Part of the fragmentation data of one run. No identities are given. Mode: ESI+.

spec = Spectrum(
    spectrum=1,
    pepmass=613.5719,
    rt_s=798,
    ions={81.0660: 9, 85.1010: 9, 93.0721: 17, 109.0996: 11, 131.0681: 8, 137.1269: 8, 139.1500: 9, 149.1359: 9, 151.1503: 7, 171.0864: 9, 171.1175: 7, 177.0075: 8, 203.1841: 9, 205.2050: 8, 217.1955: 10, 228.2029: 7, 243.2075: 9, 246.2281: 8, 247.2390: 12, 252.9025: 12, 264.2679: 12, 265.2775: 9, 302.1518: 8, 326.2931: 7, 330.2837: 7, 351.2016: 9, 374.2444: 9, 493.4892: 9, 501.4705: 23, 519.4811: 15, 545.0089: 9, 595.5496: 9, 610.4906: 16, 611.5079: 42, 611.6536: 10, 613.5718: 100}
)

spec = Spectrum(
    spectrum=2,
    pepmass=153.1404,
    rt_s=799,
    ions={112.0197: 11, 153.1406: 100}
)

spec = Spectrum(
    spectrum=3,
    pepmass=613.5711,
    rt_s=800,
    ions={95.0838: 9, 135.1187: 9, 137.1353: 11, 141.1658: 7, 149.1338: 9, 157.1011: 7, 177.1648: 14, 179.1747: 7, 183.1191: 13, 187.1555: 8, 201.1661: 10, 203.1890: 7, 217.1962: 6, 223.1402: 10, 224.1243: 6, 231.2214: 7, 241.1960: 11, 247.2457: 6, 258.2308: 7, 297.2616: 7, 300.2074: 6, 304.2043: 6, 312.3311: 6, 313.2792: 6, 325.2909: 8, 377.3008: 8, 379.3604: 7, 425.3379: 7, 461.4285: 6, 610.4348: 6, 610.5068: 6, 610.5830: 12, 611.3590: 12, 611.4366: 10, 611.5045: 36, 613.5703: 100}
)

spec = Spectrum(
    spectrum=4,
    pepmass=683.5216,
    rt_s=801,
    ions={80.0485: 5, 83.0495: 3, 116.0743: 3, 119.0862: 8, 136.1227: 4, 149.0019: 5, 173.0137: 4, 191.1118: 3, 250.2534: 7, 254.2443: 4, 263.1602: 3, 265.2780: 4, 292.2615: 3, 307.2487: 6, 322.1305: 4, 330.2567: 5, 376.2624: 5, 383.2904: 5, 439.3616: 3, 468.4461: 3, 477.3130: 4, 547.4014: 3, 567.5274: 5, 622.5049: 3, 631.3663: 3, 641.3897: 6, 651.2801: 4, 651.5110: 3, 662.6464: 10, 664.6167: 3, 680.4825: 8, 680.5443: 7, 680.5947: 3, 681.4209: 6, 681.5064: 14, 683.5283: 100}
)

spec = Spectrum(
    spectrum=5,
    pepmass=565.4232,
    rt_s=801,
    ions={125.1324: 3, 173.0950: 18, 191.1060: 3, 252.2709: 11, 258.1599: 18, 259.1714: 3, 264.2704: 100, 265.2711: 23, 266.2784: 10, 282.2838: 20, 283.2654: 8, 300.2971: 5, 301.2926: 4, 310.3110: 5, 311.3201: 3, 330.2549: 14, 331.2585: 4, 405.3774: 7, 485.5524: 3, 526.4965: 6, 544.5117: 57, 545.4456: 3, 545.5135: 28, 546.5094: 4, 563.4095: 5, 565.4255: 70}
)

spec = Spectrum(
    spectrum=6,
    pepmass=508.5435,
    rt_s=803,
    ions={125.0947: 5, 219.1008: 5, 238.2521: 3, 240.2739: 3, 250.2579: 10, 251.0738: 4, 251.2668: 3, 252.2674: 3, 256.2645: 8, 260.1129: 5, 264.2747: 10, 282.2785: 8, 283.2764: 3, 284.3013: 6, 285.2982: 6, 293.1733: 3, 335.2146: 4, 339.3361: 3, 394.4066: 2, 459.3659: 5, 473.5037: 3, 487.2789: 2, 503.9747: 3, 505.5197: 5, 506.3484: 4, 506.4097: 3, 506.4765: 5, 506.5177: 3, 506.5707: 3, 506.7987: 2, 508.5459: 100}
)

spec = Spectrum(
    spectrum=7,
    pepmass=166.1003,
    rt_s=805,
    ions={83.0647: 19, 120.0824: 20, 124.0869: 31, 125.0821: 22, 148.0920: 29, 149.0613: 8, 166.0994: 100}
)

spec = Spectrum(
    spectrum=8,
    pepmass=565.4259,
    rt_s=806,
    ions={95.0863: 4, 143.1073: 4, 163.1520: 5, 165.1739: 4, 173.0993: 25, 252.2329: 4, 252.2711: 9, 253.2747: 8, 258.1611: 26, 264.2710: 100, 265.2720: 27, 281.3038: 7, 282.2822: 56, 283.2863: 12, 300.2852: 8, 309.3295: 10, 310.3147: 35, 311.3145: 9, 312.3273: 5, 327.3324: 6, 330.2578: 15, 331.2750: 7, 366.3936: 5, 385.7561: 4, 520.5916: 4, 526.4962: 11, 527.5068: 4, 529.5018: 6, 544.5114: 43, 545.5103: 26, 546.5254: 4, 547.5533: 4, 562.5004: 6, 563.3339: 5, 563.5609: 5, 565.4235: 58}
)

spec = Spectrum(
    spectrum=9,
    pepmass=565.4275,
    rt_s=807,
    ions={82.0679: 5, 117.0726: 6, 135.1244: 6, 151.1136: 5, 173.0951: 20, 181.1644: 6, 191.1051: 10, 196.1989: 6, 248.2418: 5, 253.2775: 8, 258.1604: 13, 262.2586: 6, 264.2729: 100, 265.2739: 17, 281.3037: 7, 282.2817: 62, 283.2649: 7, 283.2927: 9, 299.3062: 9, 300.2972: 6, 310.3154: 27, 311.3159: 10, 330.2573: 21, 331.2667: 8, 437.2792: 6, 520.5914: 6, 526.5017: 11, 527.4853: 6, 544.5137: 60, 545.5164: 36, 546.5203: 12, 547.5042: 15, 562.3511: 5, 563.3671: 6, 563.5119: 6, 565.4245: 90}
)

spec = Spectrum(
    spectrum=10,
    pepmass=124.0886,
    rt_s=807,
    ions={83.0609: 2, 107.0632: 2, 124.0884: 100}
)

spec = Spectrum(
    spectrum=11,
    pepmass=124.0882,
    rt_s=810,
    ions={85.0282: 2, 107.0592: 1, 124.0886: 100}
)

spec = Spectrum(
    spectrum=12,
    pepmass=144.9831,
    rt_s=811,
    ions={103.9456: 10, 116.9703: 7, 117.9589: 7, 118.9673: 9, 119.9758: 11, 120.9413: 7, 121.9672: 96, 123.9683: 43, 131.9639: 4, 144.9837: 100}
)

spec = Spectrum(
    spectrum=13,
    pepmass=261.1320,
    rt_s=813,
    ions={123.0909: 5, 191.1251: 8, 217.1833: 9, 261.1325: 100}
)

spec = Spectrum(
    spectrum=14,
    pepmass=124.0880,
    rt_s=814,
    ions={80.0460: 1, 83.0610: 4, 124.0885: 100}
)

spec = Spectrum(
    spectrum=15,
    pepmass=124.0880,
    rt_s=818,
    ions={83.0601: 3, 124.0876: 100}
)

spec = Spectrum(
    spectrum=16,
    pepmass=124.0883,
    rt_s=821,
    ions={123.0757: 3, 123.0929: 10, 124.0420: 13, 124.0882: 100}
)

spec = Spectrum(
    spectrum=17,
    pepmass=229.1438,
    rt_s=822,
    ions={118.9670: 7, 129.9742: 9, 142.9973: 7, 148.0915: 10, 181.9807: 15, 182.1886: 11, 186.9742: 9, 190.1578: 9, 229.1445: 100}
)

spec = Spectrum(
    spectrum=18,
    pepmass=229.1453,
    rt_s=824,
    ions={119.9752: 21, 142.9954: 10, 145.9591: 7, 149.0847: 7, 162.0076: 11, 163.9683: 10, 182.9768: 9, 184.8908: 6, 187.9821: 8, 189.1166: 7, 229.1446: 100}
)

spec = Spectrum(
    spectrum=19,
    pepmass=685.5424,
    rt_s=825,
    ions={98.0763: 3, 101.0743: 11, 106.0653: 3, 109.1049: 9, 123.1196: 3, 251.0787: 4, 263.1669: 4, 264.1643: 5, 264.2694: 14, 265.2469: 3, 266.2601: 4, 270.2834: 5, 273.1820: 3, 282.2834: 24, 283.2875: 6, 287.2007: 3, 300.2949: 7, 301.2206: 4, 311.3168: 6, 325.2116: 3, 369.7691: 4, 374.2895: 4, 378.3856: 4, 548.4348: 4, 564.7716: 4, 569.5410: 4, 615.5022: 3, 622.5537: 5, 643.4644: 3, 664.6285: 9, 665.6279: 6, 682.6259: 27, 683.4439: 7, 683.5213: 21, 683.6297: 13, 685.5386: 100}
)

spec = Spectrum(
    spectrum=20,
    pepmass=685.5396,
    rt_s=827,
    ions={101.0732: 8, 102.0778: 5, 117.0924: 4, 153.0185: 5, 239.2416: 4, 264.2727: 7, 266.2221: 4, 266.2605: 3, 282.2835: 10, 283.2867: 6, 294.1217: 3, 296.9749: 4, 300.2931: 9, 325.3042: 3, 354.2088: 4, 362.2903: 4, 377.2664: 5, 378.2749: 4, 392.3943: 5, 406.3674: 6, 432.9662: 4, 445.3677: 4, 560.4963: 6, 568.5142: 5, 585.4418: 4, 595.5180: 4, 629.5963: 3, 664.6195: 14, 665.6221: 7, 676.2855: 3, 682.5441: 4, 682.6346: 15, 683.3750: 5, 683.5218: 33, 683.6155: 6, 685.5373: 100}
)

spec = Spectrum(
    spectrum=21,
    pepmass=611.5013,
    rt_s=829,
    ions={121.1030: 4, 125.0990: 4, 133.1059: 4, 145.1059: 6, 147.1189: 5, 223.1156: 4, 263.1679: 10, 264.1873: 3, 264.2746: 4, 281.2723: 5, 285.1907: 5, 286.3183: 5, 300.2655: 6, 330.2558: 6, 340.3488: 4, 341.3634: 4, 361.3308: 3, 417.3729: 3, 419.3574: 3, 419.3858: 6, 443.3544: 3, 443.3898: 4, 473.3822: 3, 493.4910: 4, 506.5247: 3, 511.4126: 3, 596.5048: 3, 608.3636: 7, 608.4207: 19, 608.4745: 8, 608.5311: 6, 608.6320: 8, 608.7363: 3, 609.4154: 17, 609.4818: 32, 611.5049: 100}
)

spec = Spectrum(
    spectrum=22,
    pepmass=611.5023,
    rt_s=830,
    ions={149.1348: 3, 161.1310: 3, 174.1197: 4, 189.1590: 3, 192.1221: 3, 202.1781: 4, 219.1678: 3, 257.2214: 3, 263.1618: 7, 269.3039: 2, 283.2815: 3, 292.2610: 4, 297.1093: 3, 300.3012: 5, 313.2575: 3, 323.2575: 3, 333.2976: 3, 337.2814: 3, 340.3748: 4, 354.3045: 3, 360.9217: 2, 389.3079: 2, 471.3742: 3, 479.4678: 4, 499.3902: 3, 511.4186: 3, 555.4971: 3, 569.4907: 5, 590.6235: 4, 608.4172: 20, 608.4684: 6, 608.5977: 6, 609.3542: 4, 609.4210: 13, 609.4852: 34, 611.4985: 100}
)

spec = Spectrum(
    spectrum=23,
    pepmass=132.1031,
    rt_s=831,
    ions={86.0959: 76, 87.0971: 4, 121.9680: 5, 132.1036: 100}
)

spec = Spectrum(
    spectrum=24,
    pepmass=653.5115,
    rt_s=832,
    ions={157.0634: 5, 180.1452: 5, 189.1261: 8, 194.1155: 4, 232.1421: 5, 246.8925: 5, 247.1661: 5, 264.2663: 5, 266.2858: 9, 275.1678: 5, 284.2643: 5, 289.1918: 6, 302.1962: 7, 303.1901: 5, 303.3135: 5, 313.2033: 5, 330.2258: 5, 344.2366: 5, 346.2578: 5, 347.2603: 6, 348.2672: 13, 358.2707: 10, 467.8144: 7, 487.7036: 6, 586.5145: 44, 586.5656: 5, 587.5123: 15, 588.5137: 6, 611.6224: 5, 634.5831: 5, 639.6119: 5, 650.0629: 5, 650.6353: 8, 651.4932: 23, 651.5737: 6, 653.5095: 100}
)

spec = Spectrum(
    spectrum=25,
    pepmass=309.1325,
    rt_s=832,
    ions={81.0716: 13, 95.0866: 19, 151.0809: 5, 213.1200: 12, 220.2173: 17, 263.0859: 9, 283.1503: 14, 309.1307: 100}
)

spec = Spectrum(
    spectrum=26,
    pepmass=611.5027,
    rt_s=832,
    ions={107.0826: 6, 122.0581: 7, 125.1368: 7, 157.1222: 4, 172.0493: 4, 179.1880: 5, 215.0623: 5, 217.1930: 7, 221.2259: 9, 263.1574: 4, 268.3035: 10, 280.2670: 5, 300.2968: 12, 305.2258: 5, 311.3121: 6, 321.1653: 4, 324.3271: 6, 339.2855: 4, 341.3176: 5, 351.2943: 4, 351.3155: 4, 369.3156: 6, 388.2580: 4, 463.4274: 8, 471.3752: 6, 501.4432: 6, 608.3542: 5, 608.4171: 19, 608.4617: 14, 608.6354: 9, 608.6847: 6, 609.3406: 15, 609.3807: 6, 609.4805: 48, 609.6486: 5, 611.5009: 100}
)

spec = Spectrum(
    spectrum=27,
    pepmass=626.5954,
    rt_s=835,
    ions={82.9412: 4, 95.0823: 4, 132.9816: 5, 145.0276: 6, 155.0784: 5, 175.1106: 4, 181.1021: 4, 187.0699: 4, 240.2709: 4, 255.1222: 4, 266.2874: 30, 267.2722: 7, 267.2997: 11, 268.2895: 4, 297.2634: 20, 305.2567: 5, 314.2912: 35, 315.2723: 9, 324.1858: 4, 332.3025: 13, 341.1613: 4, 352.3024: 4, 355.0790: 4, 546.4810: 5, 556.3544: 4, 560.5052: 15, 578.5822: 5, 579.5894: 4, 589.4565: 8, 590.4649: 7, 608.5902: 19, 609.5776: 8, 610.5994: 5, 623.5132: 6, 624.6257: 4, 626.5906: 100}
)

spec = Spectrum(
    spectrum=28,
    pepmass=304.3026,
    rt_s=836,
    ions={81.0714: 15, 162.0441: 6, 205.1621: 8, 212.2393: 17, 245.1016: 5, 258.0093: 10, 302.3012: 19, 304.3037: 100}
)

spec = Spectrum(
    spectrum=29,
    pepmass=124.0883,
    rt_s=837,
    ions={83.0600: 1, 96.0803: 2, 124.0884: 100}
)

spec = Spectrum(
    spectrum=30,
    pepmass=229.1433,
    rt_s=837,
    ions={80.9496: 10, 90.9780: 9, 91.9804: 8, 148.0921: 7, 163.1113: 5, 163.9616: 7, 186.9837: 21, 188.0868: 8, 189.1095: 13, 190.1398: 5, 229.1437: 100}
)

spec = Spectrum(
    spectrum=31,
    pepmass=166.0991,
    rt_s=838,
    ions={123.0574: 16, 124.0860: 42, 125.0831: 17, 136.1129: 16, 150.1065: 11, 166.1010: 100}
)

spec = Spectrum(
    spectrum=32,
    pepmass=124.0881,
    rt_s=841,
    ions={123.0565: 1, 123.0929: 13, 123.9618: 2, 124.0129: 1, 124.0406: 20, 124.0881: 100, 124.1131: 2}
)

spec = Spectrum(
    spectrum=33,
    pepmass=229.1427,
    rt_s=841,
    ions={149.0726: 3, 163.0076: 4, 182.1104: 2, 185.0869: 4, 206.0007: 7, 229.1435: 100}
)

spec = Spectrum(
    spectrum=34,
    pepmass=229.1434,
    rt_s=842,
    ions={94.8792: 7, 115.0548: 5, 145.9626: 6, 163.9498: 4, 174.0741: 5, 186.9801: 14, 188.9756: 7, 190.9073: 7, 213.1255: 7, 229.1435: 100}
)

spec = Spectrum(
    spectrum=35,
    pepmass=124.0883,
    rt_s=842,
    ions={83.0589: 3, 124.0883: 100}
)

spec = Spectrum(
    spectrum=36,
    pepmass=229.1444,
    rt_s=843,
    ions={115.9509: 4, 145.9527: 6, 148.0893: 4, 163.9735: 5, 181.0983: 4, 184.8880: 3, 186.9737: 5, 188.9808: 4, 190.1050: 8, 229.1436: 100}
)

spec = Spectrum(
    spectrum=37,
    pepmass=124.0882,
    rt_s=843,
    ions={78.0746: 2, 124.0886: 100}
)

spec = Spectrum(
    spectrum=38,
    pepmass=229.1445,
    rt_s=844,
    ions={91.9817: 6, 119.9709: 10, 121.0725: 5, 142.9953: 6, 145.9579: 15, 148.0858: 5, 153.0954: 8, 181.9751: 2, 184.8775: 6, 186.9898: 4, 187.0861: 6, 189.1310: 8, 197.0934: 4, 229.1433: 100}
)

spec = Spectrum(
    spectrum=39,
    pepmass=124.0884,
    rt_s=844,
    ions={80.0506: 2, 83.0608: 3, 124.0892: 100}
)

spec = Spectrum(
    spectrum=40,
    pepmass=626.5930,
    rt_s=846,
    ions={81.0626: 1, 95.0850: 2, 109.1012: 1, 223.0675: 1, 249.2642: 1, 252.2687: 1, 256.2784: 1, 266.2869: 12, 267.0721: 1, 267.2910: 4, 297.2650: 8, 314.2909: 22, 314.3300: 1, 315.2442: 1, 315.2867: 5, 316.2831: 2, 317.2758: 2, 332.3027: 6, 333.3065: 3, 377.2461: 1, 462.8095: 1, 578.6027: 2, 589.4431: 1, 607.6433: 1, 608.4973: 1, 608.5425: 1, 608.5814: 10, 609.5881: 2, 610.5903: 1, 611.5930: 1, 623.4344: 1, 623.4880: 1, 623.5648: 1, 624.2546: 1, 624.6300: 1, 626.5940: 100}
)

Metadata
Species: Mus musculus
Mass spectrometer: maXis
Preparation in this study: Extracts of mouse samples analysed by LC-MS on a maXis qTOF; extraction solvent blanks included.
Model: MUP-uPA
Genotype: Cd8a knockout
Title: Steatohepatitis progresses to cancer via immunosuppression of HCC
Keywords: HCC, NAFLD, NASH
Accession: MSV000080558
